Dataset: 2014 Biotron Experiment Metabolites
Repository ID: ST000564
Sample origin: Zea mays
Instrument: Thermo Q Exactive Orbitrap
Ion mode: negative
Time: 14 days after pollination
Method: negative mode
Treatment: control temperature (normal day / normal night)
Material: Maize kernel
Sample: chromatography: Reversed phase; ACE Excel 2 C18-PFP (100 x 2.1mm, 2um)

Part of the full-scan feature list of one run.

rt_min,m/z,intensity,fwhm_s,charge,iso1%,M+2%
0.71,500.7794,2.3e5,1,-,-,-
0.71,532.7917,2.3e5,3,-,-,-
0.71,232.8829,2.2e5,2,-,-,-
0.71,472.7578,2.1e5,1,-,-,-
0.71,164.9473,1.9e5,2,-,-,-
0.71,616.7535,1.7e5,2,-,-,-
0.71,584.7411,1.5e5,1,-,-,-
0.71,370.8252,1.4e5,2,-,-,-
0.71,700.7146,1.3e5,2,-,-,-
0.71,224.9110,1.2e5,2,-,-,-
0.71,308.7946,1.2e5,1,-,-,-
0.71,128.9205,1.1e5,3,-,-,-
0.71,586.7410,9.9e4,1,-,-,-
0.71,752.6658,9.1e4,1,-,-,-
0.71,670.7007,7.4e4,1,-,-,-
0.71,202.9032,6.7e4,2,-,-,-
0.71,754.6621,6.6e4,1,-,-,-
0.71,129.1114,6.3e4,3,-,-,-
0.71,636.7248,6.2e4,3,-,-,-
0.71,836.6250,5.4e4,1,-,-,-
0.71,128.8067,4.9e4,3,-,-,-
0.71,632.7280,4.7e5,3,1,13,61
0.71,196.9470,4.6e5,4,-,-,-
0.71,304.8366,4.5e5,2,-,-,-
0.71,218.8773,3.0e5,2,-,-,-
0.71,716.6880,3.0e5,2,1,12,68
0.71,800.6500,2.0e5,2,1,19,63
0.71,182.9197,1.7e5,1,-,-,-
0.71,884.6142,1.1e5,2,-,-,-
0.71,282.9057,1.0e5,4,-,-,-
0.71,432.9004,8.7e4,1,-,-,-
0.71,300.8784,8.6e4,3,-,-,-
0.71,552.7632,8.6e4,3,-,-,-
0.71,450.8290,8.3e4,2,-,-,-
0.71,886.6109,8.0e4,2,-,-,-
0.71,534.7914,7.8e4,3,-,-,-
0.71,720.6848,6.9e4,2,-,-,-
0.71,702.7148,6.7e4,2,-,-,-
0.71,618.7524,6.2e4,2,-,-,-
0.71,892.5709,6.0e4,3,-,-,-
0.71,706.6731,5.4e4,2,-,-,-
0.71,356.9896,5.2e4,2,-,-,-
0.71,874.5945,4.8e4,2,-,-,-
0.71,790.6322,4.7e4,2,-,-,-
0.71,968.5696,4.2e4,2,-,-,-
0.71,266.8808,4.2e4,1,-,-,-
0.72,806.6130,1.3e5,3,-,-,-
0.72,384.8392,9.8e4,3,-,-,-
0.72,131.9610,8.8e4,3,-,-,-
0.72,890.5740,7.9e4,3,-,-,-
0.72,468.8006,7.8e4,3,-,-,-
0.72,802.7435,6.3e4,2,-,-,-
0.72,884.7083,5.7e4,2,-,-,-
0.72,786.6764,5.0e4,2,-,-,-
0.72,970.5711,4.6e4,1,-,-,-
0.73,548.8614,3.6e5,3,1,14,28
0.73,232.8933,3.1e5,2,-,-,-
0.73,510.9068,2.9e5,3,1,19,26
0.73,632.8239,2.5e5,3,-,-,-
0.73,354.8102,2.2e5,2,-,-,-
0.73,722.6541,2.2e5,2,-,-,-
0.73,332.8671,1.8e5,2,-,-,-
0.73,416.8286,1.8e5,2,-,-,-
0.73,248.9052,1.7e5,2,-,-,-
0.73,210.9497,1.4e5,3,-,-,-
0.73,716.7838,1.4e5,3,-,-,-
0.73,316.8543,1.3e5,2,-,-,-
0.73,724.6503,1.2e5,3,-,-,-
0.73,634.8214,1.1e5,3,-,-,-
0.73,294.9110,1.1e5,3,-,-,-
0.73,800.7466,1.1e5,2,-,-,-
0.73,500.7906,9.8e4,1,-,-,-
0.73,808.6119,8.1e4,3,-,-,-
0.73,718.7833,7.8e4,2,-,-,-
0.73,404.8794,6.1e4,3,-,-,-
0.73,194.9368,6.0e4,1,-,-,-
0.73,886.7043,5.3e4,1,-,-,-
0.73,418.8272,5.3e4,1,-,-,-
0.73,616.8496,5.2e4,2,-,-,-
0.73,502.7885,5.0e4,1,-,-,-
0.73,334.8651,4.8e4,2,-,-,-
0.73,432.8158,4.5e5,3,-,-,-
0.73,464.9004,3.8e5,3,1,10,22
0.73,370.8354,2.6e5,3,-,-,-
0.73,640.6923,1.7e5,2,-,-,-
0.73,684.7952,1.7e5,2,-,-,-
0.73,354.8197,1.6e5,2,-,-,-
0.73,251.0768,1.6e5,2,-,-,-
0.73,516.8729,1.4e5,2,-,-,-
0.73,434.8125,1.4e5,3,-,-,-
0.73,332.8793,1.3e5,3,-,-,-
0.73,562.8786,1.3e5,2,-,-,-
0.73,229.0591,1.2e5,2,-,-,-
0.73,327.0093,8.9e4,4,-,-,-
0.73,774.6229,8.4e4,2,-,-,-
0.73,594.8690,7.5e4,2,-,-,-
0.73,686.7922,7.5e4,1,-,-,-
0.73,652.8046,7.1e4,2,-,-,-
0.73,236.9570,7.0e4,2,-,-,-
0.73,736.7666,6.1e4,1,-,-,-
0.73,692.6629,5.4e4,2,-,-,-
0.73,396.9521,5.3e4,1,-,-,-
0.73,558.7275,5.2e4,2,-,-,-
0.73,852.7187,5.1e4,1,-,-,-
0.73,480.9142,5.0e4,1,-,-,-
0.73,372.9938,4.9e4,3,-,-,-
0.73,390.8060,4.5e4,1,-,-,-
0.73,518.7731,4.4e4,2,-,-,-
0.74,388.8078,4.1e5,3,-,-,-
0.74,438.7813,3.8e5,2,-,-,-
0.74,478.9174,3.3e5,3,-,-,-
0.74,522.7418,2.9e5,2,-,-,-
0.74,556.7296,2.4e5,2,-,-,-
0.74,606.7028,2.1e5,2,-,-,-
0.74,484.7860,1.9e5,2,-,-,-
0.74,600.8344,1.9e5,2,-,-,-
0.74,454.7974,1.6e5,2,-,-,-
0.74,690.6634,1.3e5,2,-,-,-
0.74,402.8226,1.2e5,2,-,-,-
0.74,145.0982,1.2e5,4,-,-,-
0.74,516.7764,1.2e5,2,-,-,-
0.74,538.7582,1.1e5,2,-,-,-
0.74,452.7970,1.1e5,3,-,-,-
0.74,524.7406,1.1e5,2,-,-,-
0.74,318.8616,1.1e5,2,-,-,-
0.74,440.7796,9.6e4,2,-,-,-
0.74,574.7132,9.4e4,2,-,-,-
0.74,298.8532,9.1e4,3,-,-,-
0.74,490.7537,8.3e4,2,-,-,-
0.74,608.7018,7.8e4,2,-,-,-
0.74,776.6226,6.7e4,2,-,-,-
0.74,218.8864,6.4e4,2,-,-,-
0.74,658.6726,6.4e4,2,-,-,-
0.74,622.7178,6.2e4,3,-,-,-
0.74,532.8881,5.7e4,3,-,-,-
0.74,300.8899,5.6e4,3,-,-,-
0.74,506.7686,5.5e4,2,-,-,-
0.74,299.8835,5.5e4,3,-,-,-
0.74,372.8330,5.3e4,2,-,-,-
0.74,384.8506,4.7e4,2,-,-,-
0.74,644.6534,4.6e4,1,-,-,-
0.74,78.9574,4.5e4,2,-,-,-
0.74,338.8248,2.4e5,2,-,-,-
0.74,376.7804,2.3e5,2,-,-,-
0.74,286.8742,2.2e5,3,-,-,-
0.74,248.9183,1.8e5,3,-,-,-
0.74,454.7769,1.8e5,2,-,-,-
0.74,462.7406,1.3e5,2,-,-,-
0.74,538.7369,1.3e5,2,-,-,-
0.74,340.8220,1.2e5,2,-,-,-
0.74,378.7783,1.2e5,2,-,-,-
0.74,330.8426,1.1e5,2,-,-,-
0.74,456.7735,1.1e5,1,-,-,-
0.74,544.7044,1.1e5,2,-,-,-
0.74,540.7352,1.1e5,2,-,-,-
0.74,390.7954,8.5e4,2,-,-,-
0.74,294.8162,7.7e4,2,-,-,-
0.74,624.6951,5.9e4,2,-,-,-
0.74,396.9342,5.2e4,3,-,-,-
0.74,376.8848,5.2e4,1,-,-,-
0.74,607.8018,5.1e4,2,-,-,-
0.74,416.8419,4.9e4,2,-,-,-
0.74,296.9778,4.7e4,3,-,-,-
0.74,290.8490,4.6e4,1,-,-,-
0.74,418.9142,4.5e4,2,-,-,-
0.75,370.8153,3.8e5,2,-,-,-
0.75,288.8505,3.4e5,2,-,-,-
0.75,172.8992,3.3e5,3,-,-,-
0.75,372.8125,2.3e5,2,-,-,-
0.75,202.8922,2.2e5,3,-,-,-
0.75,254.9676,2.2e5,2,-,-,-
0.75,254.8634,2.1e5,3,-,-,-
0.75,439.8808,1.9e5,2,-,-,-
0.75,460.7431,1.8e5,2,-,-,-
0.75,292.8194,1.4e5,2,-,-,-
0.75,102.9564,1.1e5,4,-,-,-
0.75,306.8352,1.1e5,3,-,-,-
0.75,523.8421,1.1e5,2,-,-,-
0.75,256.8607,1.0e5,3,-,-,-
0.75,204.8892,9.2e4,2,-,-,-
0.75,422.7849,9.1e4,2,-,-,-
0.75,416.9165,8.9e4,2,-,-,-
0.75,529.8092,8.0e4,2,-,-,-
0.75,546.7001,7.5e4,1,-,-,-
0.75,270.8794,7.3e4,2,-,-,-
0.75,223.9733,7.2e4,2,-,-,-
0.75,122.9260,7.1e4,2,-,-,-
0.75,148.9494,6.3e4,3,-,-,-
0.75,445.8471,6.3e4,1,-,-,-
0.75,500.8775,6.2e4,2,-,-,-
0.75,357.9174,6.0e4,1,-,-,-
0.75,424.7839,5.6e4,2,-,-,-
0.75,491.8531,5.4e4,2,-,-,-
0.75,104.9536,4.6e4,2,-,-,-
0.75,172.0229,4.2e5,2,-,-,-
0.75,177.9677,4.2e5,2,-,-,-
0.75,247.0337,4.1e5,2,-,-,-
0.75,355.9190,3.2e5,2,-,-,-
0.75,306.9029,2.8e5,2,-,-,-
0.75,421.8698,2.5e5,2,-,-,-
0.75,271.9577,2.1e5,2,-,-,-
0.75,407.8906,1.4e5,3,-,-,-
0.75,110.8988,1.4e5,3,-,-,-
0.75,473.8408,1.4e5,2,-,-,-
0.75,323.9291,1.3e5,2,-,-,-
0.75,179.9648,1.2e5,2,-,-,-
0.75,298.9683,1.2e5,2,-,-,-
0.75,505.8316,1.2e5,1,-,-,-
0.75,224.0775,1.1e5,1,-,-,-
0.75,339.9068,1.1e5,1,-,-,-
0.75,382.9296,1.0e5,1,-,-,-
0.75,390.8637,9.8e4,2,-,-,-
0.75,297.0604,8.0e4,1,-,-,-
0.75,162.9204,7.9e4,3,-,-,-
0.75,329.8767,7.6e4,2,-,-,-
0.75,276.8246,7.6e4,2,-,-,-
0.75,345.8900,7.6e4,1,-,-,-
0.75,423.8677,7.4e4,2,-,-,-
0.75,338.9283,7.1e4,2,-,-,-
0.75,356.0862,6.0e4,3,-,-,-
0.75,428.7514,5.8e4,2,-,-,-
0.75,222.0497,5.6e4,1,-,-,-
0.75,289.9948,5.2e4,2,-,-,-
0.76,257.0657,3.5e5,2,-,-,-
0.76,243.9186,2.8e5,2,-,-,-
0.76,389.8796,2.1e5,3,-,-,-
0.76,108.9018,2.1e5,3,-,-,-
0.76,224.9206,1.9e5,4,-,-,-
0.76,140.0118,1.7e5,5,-,-,-
0.76,274.0445,1.6e5,2,-,-,-
0.76,204.9784,1.6e5,1,-,-,-
0.76,441.8518,1.3e5,1,-,-,-
0.76,237.9730,1.2e5,2,-,-,-
0.76,169.9860,1.1e5,2,-,-,-
0.76,80.9743,1.1e5,7,-,-,-
0.76,199.0332,1.1e5,2,-,-,-
0.76,379.8512,1.1e5,1,-,-,-
0.76,327.8801,1.0e5,2,-,-,-
0.76,557.0068,7.9e4,4,-,-,-
0.76,252.0391,7.3e4,2,-,-,-
0.76,434.9013,6.9e4,1,-,-,-
0.76,134.9432,6.9e4,2,-,-,-
0.76,343.8748,6.8e4,1,-,-,-
0.76,308.8319,6.5e4,2,-,-,-
0.76,405.8945,6.3e4,2,-,-,-
0.76,105.0322,5.3e4,1,-,-,-
0.76,275.0282,2.5e5,2,-,-,-
0.76,312.9841,2.2e5,3,-,-,-
0.76,288.0600,1.7e5,2,-,-,-
0.76,340.9794,1.7e5,2,-,-,-
0.76,259.9810,1.4e5,2,-,-,-
0.76,467.9723,1.4e5,2,-,-,-
0.76,214.8917,1.2e5,4,-,-,-
0.76,396.9448,1.2e5,1,-,-,-
0.76,168.0776,1.2e5,3,-,-,-
0.76,155.0591,1.1e5,2,-,-,-
0.76,245.9157,1.1e5,2,-,-,-
0.76,334.9518,9.6e4,3,-,-,-
0.76,306.9389,8.4e4,3,-,-,-
0.76,468.8881,8.0e4,2,-,-,-
0.77,205.9624,3.9e5,2,-,-,-
0.77,266.9788,3.6e5,2,-,-,-
0.77,330.8792,3.6e5,4,-,-,-
0.77,430.0154,3.1e5,2,-,-,-
0.77,309.0225,3.1e5,3,-,-,-
0.77,403.8954,2.5e5,3,-,-,-
0.77,336.1406,2.4e5,2,-,-,-
0.77,132.9462,2.3e5,3,-,-,-
0.77,318.1301,2.0e5,6,-,-,-
0.77,519.0512,1.8e5,2,-,-,-
0.77,268.9829,1.7e5,3,-,-,-
0.77,365.9398,1.7e5,2,-,-,-
0.77,200.0174,1.7e5,2,-,-,-
0.77,357.0698,1.6e5,3,-,-,-
0.77,355.9787,1.6e5,1,-,-,-
0.77,186.9647,1.5e5,2,-,-,-
0.77,207.9595,1.4e5,2,-,-,-
0.77,172.0097,1.4e5,3,-,-,-
0.77,445.0154,1.2e5,2,-,-,-
0.77,106.0392,1.1e5,2,-,-,-
0.77,269.9609,1.1e5,5,-,-,-
0.77,231.0209,1.0e5,1,-,-,-
0.77,448.9170,9.8e4,1,-,-,-
0.77,485.9828,9.4e4,1,-,-,-
0.77,437.9723,9.1e4,2,-,-,-
0.77,271.0814,8.6e4,1,-,-,-
0.77,218.9940,3.9e5,2,-,-,-
0.77,316.0547,3.6e5,2,-,-,-
0.77,334.1258,3.5e5,3,-,-,-
0.77,360.9944,3.2e5,2,-,-,-
0.77,332.9543,3.1e5,3,-,-,-
0.77,368.8351,2.9e5,3,-,-,-
0.77,214.0486,2.6e5,2,-,-,-
0.77,211.0824,2.3e5,2,-,-,-
0.77,492.9313,2.3e5,3,-,-,-
0.77,148.0615,1.9e5,2,-,-,-
0.77,392.0592,1.7e5,2,-,-,-
0.77,282.9621,1.6e5,3,-,-,-
0.77,354.0108,1.6e5,2,-,-,-
0.77,124.0074,1.4e5,2,-,-,-
0.77,220.9915,1.3e5,2,-,-,-
0.77,392.9840,8.3e4,2,-,-,-
0.77,395.9583,4.6e4,3,-,-,-
0.78,349.0539,3.3e5,3,-,-,-
0.78,329.0866,1.9e5,2,-,-,-
0.78,234.9003,1.4e5,4,-,-,-
0.78,288.0757,4.9e5,2,-,-,-
0.78,108.0122,4.9e5,2,-,-,-
0.78,275.0540,4.0e5,2,-,-,-
0.78,364.9555,2.9e5,3,-,-,-
0.78,442.0876,2.7e5,2,-,-,-
0.78,290.0912,2.6e5,2,-,-,-
0.78,358.8739,2.5e5,5,-,-,-
0.78,530.8869,2.5e5,3,-,-,-
0.78,213.0491,2.1e5,3,-,-,-
0.78,98.9735,1.9e5,5,-,-,-
0.78,268.1037,1.8e5,3,-,-,-
0.78,363.0098,1.7e5,2,-,-,-
0.78,194.0670,1.2e5,3,-,-,-
0.79,319.0430,3.8e5,3,-,-,-
0.79,403.0038,3.7e5,3,-,-,-
0.79,232.8925,3.5e5,5,-,-,-
0.79,412.9651,3.4e5,3,-,-,-
0.79,269.0878,3.4e5,3,-,-,-
0.79,168.9906,3.3e5,2,-,-,-
0.79,320.9183,3.2e5,3,-,-,-
0.79,83.0132,2.7e5,5,-,-,-
0.79,405.0199,2.5e5,2,-,-,-
0.79,305.0639,2.3e5,2,-,-,-
0.79,254.0703,2.2e5,1,-,-,-
0.79,414.9815,2.1e5,2,-,-,-
0.79,294.0830,1.4e5,2,-,-,-
0.79,261.0376,1.2e5,4,-,-,-
0.79,421.0751,3.8e5,4,-,-,-
0.79,107.0347,3.6e5,3,-,-,-
0.79,241.0112,3.1e5,3,-,-,-
0.79,333.0590,2.9e5,3,-,-,-
0.79,222.0616,2.8e5,4,-,-,-
0.79,317.0538,2.5e5,3,-,-,-
0.79,99.0447,2.5e5,3,-,-,-
0.79,103.0033,1.4e5,4,-,-,-
0.80,266.0880,4.2e5,3,-,-,-
0.80,351.0694,3.9e5,3,-,-,-
0.80,176.0563,2.8e5,2,-,-,-
0.80,273.0018,2.4e5,3,-,-,-
0.80,167.0560,4.9e5,3,-,-,-
0.80,267.0358,4.3e5,3,-,-,-
0.80,330.0703,3.6e5,2,-,-,-
0.80,388.1457,2.9e5,1,-,-,-
0.80,175.0246,2.9e5,2,-,-,-
0.80,319.9254,1.5e5,3,-,-,-
0.80,98.9555,1.3e5,4,-,-,-
0.80,152.9957,1.0e5,2,-,-,-
0.81,219.9781,4.6e5,3,-,-,-
0.81,345.1033,3.8e5,3,-,-,-
0.81,116.9829,3.7e5,2,-,-,-
0.81,504.9433,2.4e5,3,-,-,-
0.81,481.9868,2.4e5,2,-,-,-
0.81,356.1192,2.3e5,2,-,-,-
0.82,308.0984,4.7e5,2,-,-,-
0.82,250.0929,4.7e5,3,-,-,-
0.82,174.0407,4.7e5,2,-,-,-
0.82,219.0617,4.6e5,2,-,-,-
0.82,315.0808,4.5e5,2,-,-,-
0.82,219.0980,4.5e5,3,-,-,-
0.82,266.0040,4.3e5,2,-,-,-
0.82,115.0400,4.2e5,4,-,-,-
0.82,386.1301,4.0e5,2,-,-,-
0.82,352.0936,3.3e5,2,-,-,-
0.82,253.0563,3.1e5,3,-,-,-
0.82,315.0681,2.7e5,2,-,-,-
0.82,219.0513,2.7e5,3,-,-,-
0.82,354.1086,2.3e5,1,-,-,-
0.82,283.9762,1.1e5,3,-,-,-
0.82,184.0014,4.8e5,3,-,-,-
0.82,281.9694,4.6e5,3,-,-,-
0.82,594.0845,4.6e5,2,-,-,-
0.82,355.0879,4.3e5,4,-,-,-
0.82,175.0471,4.3e5,3,-,-,-
0.82,681.1136,3.6e5,1,-,-,-
0.82,353.0370,3.5e5,2,-,-,-
0.82,189.0515,2.7e5,2,-,-,-
0.82,199.0012,2.6e5,3,-,-,-
0.82,133.0142,2.6e5,4,-,-,-
0.82,221.9752,2.0e5,1,-,-,-
0.82,379.9547,2.0e5,2,-,-,-
0.83,545.0069,4.1e5,2,-,-,-
0.83,325.0947,3.3e5,2,-,-,-
0.83,185.0218,3.0e5,2,-,-,-
0.83,430.1568,3.0e5,3,-,-,-
0.83,632.0393,2.9e5,2,-,-,-
0.83,74.0240,2.8e5,1,-,-,-
0.83,303.9601,2.3e5,2,-,-,-
0.83,171.0410,2.0e5,1,-,-,-
0.83,272.0648,1.9e5,2,-,-,-
0.83,338.9881,1.8e5,5,-,-,-
0.83,214.0204,3.7e5,3,-,-,-
0.83,72.9924,3.5e5,3,-,-,-
0.83,379.1012,2.9e5,2,-,-,-
0.83,197.0218,2.5e5,3,-,-,-
